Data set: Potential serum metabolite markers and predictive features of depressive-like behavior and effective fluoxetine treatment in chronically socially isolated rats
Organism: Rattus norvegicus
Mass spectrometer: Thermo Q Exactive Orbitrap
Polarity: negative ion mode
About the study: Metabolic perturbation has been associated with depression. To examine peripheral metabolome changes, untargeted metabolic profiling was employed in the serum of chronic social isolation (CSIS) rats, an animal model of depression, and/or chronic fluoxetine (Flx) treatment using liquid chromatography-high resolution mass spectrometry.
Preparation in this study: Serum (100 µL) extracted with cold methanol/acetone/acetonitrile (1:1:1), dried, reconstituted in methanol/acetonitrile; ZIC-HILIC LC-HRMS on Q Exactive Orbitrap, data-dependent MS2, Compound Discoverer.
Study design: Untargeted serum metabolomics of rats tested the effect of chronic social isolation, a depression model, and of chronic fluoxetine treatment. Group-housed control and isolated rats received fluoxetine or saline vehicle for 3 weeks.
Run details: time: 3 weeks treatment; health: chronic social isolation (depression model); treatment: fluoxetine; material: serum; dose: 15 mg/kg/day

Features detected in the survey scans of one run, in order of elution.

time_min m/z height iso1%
7.21 754.5040 2.9e4 -
7.21 217.0528 2.3e4 -
7.21 212.0418 2.2e4 -
7.21 89.0402 2.1e4 -
7.21 206.9973 2.0e4 -
7.21 798.5300 1.4e4 -
7.21 350.1274 1.4e4 -
7.21 194.0828 1.3e4 -
7.21 199.9698 1.2e4 -
7.21 109.0420 1.2e4 -
7.21 173.9634 1.2e4 -
7.21 172.9923 1.0e4 -
7.21 156.0062 9.4e3 -
7.21 205.0723 9.2e3 -
7.21 159.0310 8.8e3 -
7.26 103.0411 4.7e5 -
7.26 89.0223 4.0e5 -
7.26 310.0965 3.7e5 14
7.26 86.0002 2.4e5 -
7.26 126.9371 2.1e5 -
7.26 118.9054 2.1e5 -
7.26 75.0089 2.0e5 -
7.26 116.9084 2.0e5 -
7.26 89.0027 1.1e5 -
7.26 162.0418 6.9e4 -
7.26 169.0185 5.4e4 -
7.26 115.0220 4.9e4 -
7.26 190.0553 4.6e4 -
7.26 185.0230 4.2e4 -
7.26 138.0320 4.2e4 -
7.26 549.1613 3.8e4 -
7.26 255.0877 3.6e4 -
7.26 362.0880 3.4e4 -
7.26 299.0770 3.4e4 -
7.26 163.9092 3.2e4 -
7.26 221.0127 2.2e4 -
7.26 364.1071 1.6e4 -
7.26 110.0261 1.5e4 -
7.26 114.0256 1.5e4 -
7.26 132.0314 1.4e4 -
7.26 94.0054 1.4e4 -
7.26 84.9911 1.4e4 -
7.26 140.0113 1.3e4 -
7.26 161.0272 1.2e4 -
7.26 231.0319 1.1e4 -
7.26 115.0161 1.1e4 -
7.26 98.0256 1.0e4 -
7.26 129.9375 9.6e3 -
7.32 264.0546 3.9e5 10
7.32 94.9816 3.0e5 -
7.32 248.0800 2.9e5 37
7.32 497.1672 1.8e5 25
7.32 249.0075 1.6e5 -
7.32 220.9842 1.6e5 -
7.32 764.5241 1.3e5 49
7.32 252.0549 9.4e4 -
7.32 332.0445 7.7e4 -
7.32 241.0726 6.5e4 -
7.32 316.1101 6.3e4 -
7.32 373.0922 5.2e4 -
7.32 262.0934 3.7e4 -
7.32 324.1121 3.4e4 -
7.32 325.0931 2.9e4 -
7.32 248.9218 2.1e4 -
7.32 89.0076 1.8e4 -
7.32 795.5740 1.5e4 -
7.32 232.9319 1.3e4 -
7.32 826.5599 1.0e4 -
7.32 175.0732 9.9e3 -
7.37 207.0515 2.6e5 8
7.37 377.0699 1.3e5 -
7.37 768.5555 1.2e5 46
7.37 265.0928 1.1e5 -
7.37 215.0334 1.1e5 -
7.37 243.1714 9.8e4 -
7.37 228.0103 9.6e4 -
7.37 242.0520 9.1e4 -
7.37 217.0301 3.0e4 -
7.37 483.1515 2.8e4 -
7.37 256.0594 1.7e4 -
7.37 305.0685 1.2e4 -
7.37 129.0318 8.8e3 -
7.43 112.9870 4.2e5 -
7.43 132.8691 2.8e5 -
7.43 197.8086 2.4e5 -
7.43 195.8115 1.7e5 -
7.43 134.8663 1.7e5 -
7.43 231.9319 1.5e5 -
7.43 71.0139 1.4e5 -
7.43 199.8057 1.2e5 -
7.43 187.8617 8.0e4 -
7.43 477.1216 7.1e4 -
7.43 136.8643 7.0e4 -
7.43 89.0031 6.4e4 -
7.43 164.0398 6.1e4 -
7.43 290.0339 5.0e4 -
7.43 189.8589 5.0e4 -
7.43 330.0289 4.8e4 -
7.43 255.8223 4.3e4 -
7.43 89.0158 4.2e4 -
7.43 257.8193 4.0e4 -
7.43 322.0964 3.2e4 -
7.43 141.8691 3.2e4 -
7.43 143.8662 2.5e4 -
7.43 206.0675 2.3e4 -
7.43 189.9323 1.7e4 -
7.43 214.8806 1.7e4 -
7.43 89.0411 1.5e4 -
7.43 159.8796 1.5e4 -
7.43 178.9212 1.4e4 -
7.43 138.8614 1.4e4 -
7.43 102.9579 1.1e4 -
7.43 362.8754 9.7e3 -
7.48 810.5292 3.2e5 50
7.48 431.0983 1.8e5 27
7.48 155.8753 1.5e5 -
7.48 199.9973 1.1e5 -
7.48 144.0313 8.7e4 -
7.48 333.0433 7.8e4 -
7.48 157.8731 6.8e4 -
7.48 164.8370 6.0e4 -
7.48 287.6115 5.9e4 -
7.48 129.0206 5.6e4 -
7.48 288.6195 5.4e4 -
7.48 127.0889 4.1e4 -
7.48 157.0125 3.4e4 -
7.48 79.9569 3.0e4 -
7.48 201.8028 2.8e4 -
7.48 144.9605 2.0e4 -
7.48 143.0361 2.0e4 -
7.48 159.8704 1.6e4 -
7.48 125.8744 1.5e4 -
7.48 192.9295 1.4e4 -
7.48 180.0604 1.1e4 -
7.48 79.9559 1.1e4 -
7.48 157.0516 8.6e3 -
7.54 166.0009 4.2e5 15
7.54 206.9769 3.3e5 -
7.54 252.0430 1.9e5 -
7.54 206.7896 1.8e5 -
7.54 419.1347 1.0e5 -
7.54 161.0100 6.8e4 -
7.54 89.0345 6.5e4 -
7.54 188.0936 4.4e4 -
7.54 321.0433 1.7e4 -
7.54 110.0009 1.5e4 -
7.54 226.0653 1.3e4 -
7.54 165.0566 1.2e4 -
7.59 285.7075 4.0e5 -
7.59 252.7367 3.9e5 -
7.59 287.7051 3.7e5 -
7.59 248.7409 2.8e5 -
7.59 333.0074 2.1e5 -
7.59 283.7098 1.5e5 -
7.59 241.7582 1.3e5 -
7.59 294.0653 1.1e5 -
7.59 289.7027 1.1e5 -
7.59 254.7341 7.6e4 -
7.59 243.7552 7.6e4 -
7.59 201.8223 7.3e4 -
7.59 354.1194 7.0e4 -
7.59 435.2522 5.1e4 -
7.59 434.9460 4.8e4 -
7.59 199.8243 4.6e4 -
7.59 253.0507 3.9e4 -
7.59 788.5447 3.2e4 -
7.59 481.2360 2.8e4 -
7.59 203.8203 2.6e4 -
7.59 78.9151 2.4e4 -
7.59 299.7725 2.0e4 -
7.59 321.2201 1.5e4 -
7.64 252.0548 4.2e5 -
7.64 197.0673 3.6e5 -
7.64 151.0622 3.5e5 -
7.64 258.9821 2.9e5 -
7.64 226.7614 1.1e5 -
7.64 126.0322 1.0e5 -
7.64 306.6781 9.5e4 -
7.64 265.8520 8.4e4 -
7.64 80.9137 8.1e4 -
7.64 206.9868 7.0e4 -
7.64 267.8504 6.5e4 -
7.64 148.9052 6.3e4 -
7.64 184.9461 5.7e4 -
7.64 186.9441 5.4e4 -
7.64 251.0038 5.1e4 -
7.64 288.9750 4.9e4 -
7.64 358.0505 4.3e4 -
7.64 308.6760 3.8e4 -
7.64 360.0487 3.4e4 -
7.64 236.0568 2.5e4 -
7.64 301.7699 2.5e4 -
7.64 437.2674 2.3e4 -
7.64 204.0519 2.3e4 -
7.64 127.0413 1.6e4 -
7.70 224.7633 4.8e5 -
7.70 391.6664 3.9e5 -
7.70 92.0351 3.6e5 -
7.70 537.1618 2.9e5 23
7.70 260.9801 2.6e5 -
7.70 184.8235 2.5e5 -
7.70 180.8278 2.5e5 -
7.70 513.1618 2.4e5 18
7.70 369.0826 1.9e5 -
7.70 387.6707 1.5e5 -
7.70 392.0206 1.3e5 -
7.70 390.0226 1.2e5 -
7.70 304.6800 1.0e5 -
7.70 409.2361 9.2e4 22
7.70 302.6816 9.2e4 -
7.70 345.7189 7.9e4 -
7.70 257.0781 7.1e4 -
7.70 372.0661 6.8e4 -
7.70 374.0642 6.2e4 -
7.70 215.0025 5.8e4 -
7.70 253.0017 5.6e4 -
7.70 347.7163 4.7e4 -
7.70 301.6828 3.6e4 -
7.70 74.1731 1.9e4 -
7.70 303.7676 1.9e4 -
7.70 73.6737 1.5e4 -
7.70 309.1106 1.5e4 -
7.75 389.6685 4.6e5 -
7.75 126.9235 3.9e5 -
7.75 124.9255 2.9e5 -
7.75 261.0072 2.7e5 -
7.75 220.7672 2.5e5 -
7.75 393.6641 1.5e5 -
7.75 290.6951 1.4e5 -
7.75 272.9979 9.5e4 -
7.75 89.0020 8.6e4 -
7.75 180.8428 8.4e4 -
7.75 178.8449 8.1e4 -
7.75 80.9365 7.5e4 -
7.75 303.6810 6.5e4 -
7.75 228.9719 6.0e4 -
7.75 286.9770 4.3e4 -
7.75 146.9074 3.9e4 -
7.75 305.6792 3.7e4 -
7.75 100.0049 3.1e4 -
7.75 260.7676 2.9e4 -
7.75 198.7996 2.2e4 -
7.75 407.2203 1.8e4 -
7.81 492.3456 4.2e5 -
7.81 285.7075 3.7e5 -
7.81 341.0876 2.7e5 -
7.81 345.0188 1.6e5 -
7.81 347.0167 1.5e5 -
7.81 308.0775 1.0e5 -
7.81 447.0598 9.3e4 -
7.86 287.0077 4.9e5 -
7.86 129.0570 4.2e5 -
7.86 170.9978 3.7e5 -
7.86 265.0927 2.7e5 12
7.86 187.0385 2.0e5 -
7.86 274.0025 1.6e5 -
7.86 365.1353 1.3e5 -
7.86 206.7897 1.1e5 -
7.86 193.0359 3.9e4 -
7.86 250.0391 2.8e4 -
7.86 434.0218 2.8e4 -
7.86 146.0187 2.5e4 -
7.92 106.9820 1.8e5 -
7.92 180.8138 1.1e5 -
7.92 207.9946 8.3e4 -
7.92 304.0130 7.5e4 -
7.92 94.9816 5.0e4 -
7.92 222.9998 4.1e4 -
7.92 182.8112 2.4e4 -
7.92 416.9955 2.2e4 -
7.92 159.8704 1.7e4 -
7.92 69.0094 1.4e4 -
7.92 168.9821 1.3e4 -
7.97 526.2941 3.3e5 -
7.97 262.1295 2.8e5 -
7.97 528.3096 2.4e5 -
7.97 144.1040 2.0e5 -
7.97 506.3250 1.8e5 -
7.97 188.0935 1.8e5 -
7.97 73.0296 1.6e5 -
7.97 643.2892 1.5e5 -
7.97 135.0310 1.4e5 -
7.97 504.3095 1.3e5 -
7.97 155.8753 1.2e5 -
7.97 508.3406 1.1e5 -
7.97 178.8812 1.0e5 -
7.97 645.3042 9.6e4 -
7.97 387.2862 8.7e4 -
7.97 647.3202 8.2e4 -
7.97 79.9576 5.7e4 -
7.97 162.9834 5.3e4 -
7.97 89.0163 5.2e4 -
7.97 180.8795 4.5e4 -
7.97 122.9771 4.5e4 -
7.97 115.0221 3.5e4 -
7.97 218.1402 2.8e4 -
7.97 134.0008 2.4e4 -
7.97 167.0028 2.3e4 -
7.97 89.0071 1.9e4 -
7.97 99.9267 1.5e4 -
7.97 159.1037 1.1e4 -
8.03 266.0880 4.5e5 11
8.03 66.5933 4.2e5 -
8.03 92.0351 3.9e5 -
8.03 145.0153 3.8e5 -
8.03 346.0812 3.6e5 -
8.03 231.9319 2.5e5 -
8.03 126.9371 2.5e5 -
8.03 239.0775 1.9e5 -
8.03 306.0578 1.7e5 -
8.03 220.0831 1.3e5 -
8.03 300.0086 1.2e5 -
8.03 494.3250 1.1e5 -
8.03 283.2634 8.3e4 -
8.03 161.0229 6.7e4 -
8.03 160.0412 6.4e4 -
8.03 230.9969 6.3e4 -
8.03 240.9791 6.0e4 -
8.03 187.9425 5.5e4 -
8.03 138.0320 5.2e4 -
8.03 204.1246 4.6e4 -
8.03 313.0927 4.2e4 -
8.03 157.0153 3.9e4 -
8.03 151.0411 3.6e4 -
8.03 159.0672 3.5e4 -
8.03 201.0233 2.6e4 -
8.03 311.1685 2.3e4 -
8.03 110.0261 2.2e4 -
8.03 138.8613 2.2e4 -
8.03 194.0828 1.9e4 -
8.03 205.0358 1.8e4 -
8.03 118.0172 1.8e4 -
8.03 164.8919 1.4e4 -
8.03 191.9946 1.1e4 -
8.08 132.8690 3.8e5 -
8.08 585.3046 2.4e5 -
8.08 258.0566 2.1e5 -
8.08 134.8663 2.0e5 -
8.08 310.1143 1.5e5 -
8.08 136.8644 1.0e5 -
8.08 438.2624 9.1e4 -
8.08 474.2623 7.3e4 -
8.08 162.8949 4.8e4 -
8.08 173.0099 3.6e4 -
8.08 430.0315 3.4e4 -
8.08 232.9319 3.3e4 -
8.08 229.9526 2.7e4 -
8.08 221.0127 2.5e4 -
8.08 250.0581 2.0e4 -
8.08 361.1501 1.7e4 -
8.08 163.9093 1.7e4 -
8.08 182.0468 1.6e4 -
8.08 156.0677 1.5e4 -
8.13 112.9870 4.8e5 2
8.13 215.0334 3.4e5 -
8.13 285.0614 3.4e5 -
8.13 242.0521 1.9e5 -
8.13 197.8085 1.8e5 -
8.13 165.0790 1.0e5 -
8.13 217.0301 1.0e5 -
8.13 89.0475 8.0e4 -
8.13 157.8730 6.1e4 -
8.13 89.0356 4.1e4 -
8.13 89.0375 2.8e4 -
8.13 146.9244 1.6e4 -
8.13 94.9728 1.1e4 -
8.19 75.0089 2.4e5 -
8.19 635.2839 1.1e5 -
8.19 188.9499 3.4e4 -
8.25 850.5605 4.4e5 51
8.25 852.5756 4.1e5 54
8.25 195.0516 9.3e4 -
8.30 870.5860 1.1e5 54
8.30 840.5756 9.7e4 -
8.30 812.5814 6.8e4 -
8.30 824.5454 5.8e4 -
8.30 868.5704 3.9e4 -
8.30 324.0722 1.9e4 -
8.36 161.0465 2.2e5 -
8.36 800.5453 1.7e5 47
8.36 89.0020 7.6e4 -
8.36 433.1136 1.9e4 -
8.42 244.1091 3.9e5 -
8.42 101.0254 3.2e5 -
8.42 89.1767 2.9e5 -
8.42 788.5456 2.3e5 49
8.42 255.0723 2.1e5 -
8.42 816.5764 1.4e5 50
8.42 774.5296 1.3e5 -
8.42 522.2839 9.7e4 27
8.42 89.0340 6.9e4 -
8.42 792.5320 6.5e4 41
8.42 524.2994 3.4e4 -
8.42 191.0569 2.9e4 -
8.42 149.0254 1.1e4 -
8.42 98.9078 9.5e3 -
8.42 77.0157 8.3e3 -
8.47 238.1299 3.8e5 -
8.47 313.0565 2.6e5 -
8.47 233.0781 2.2e5 -
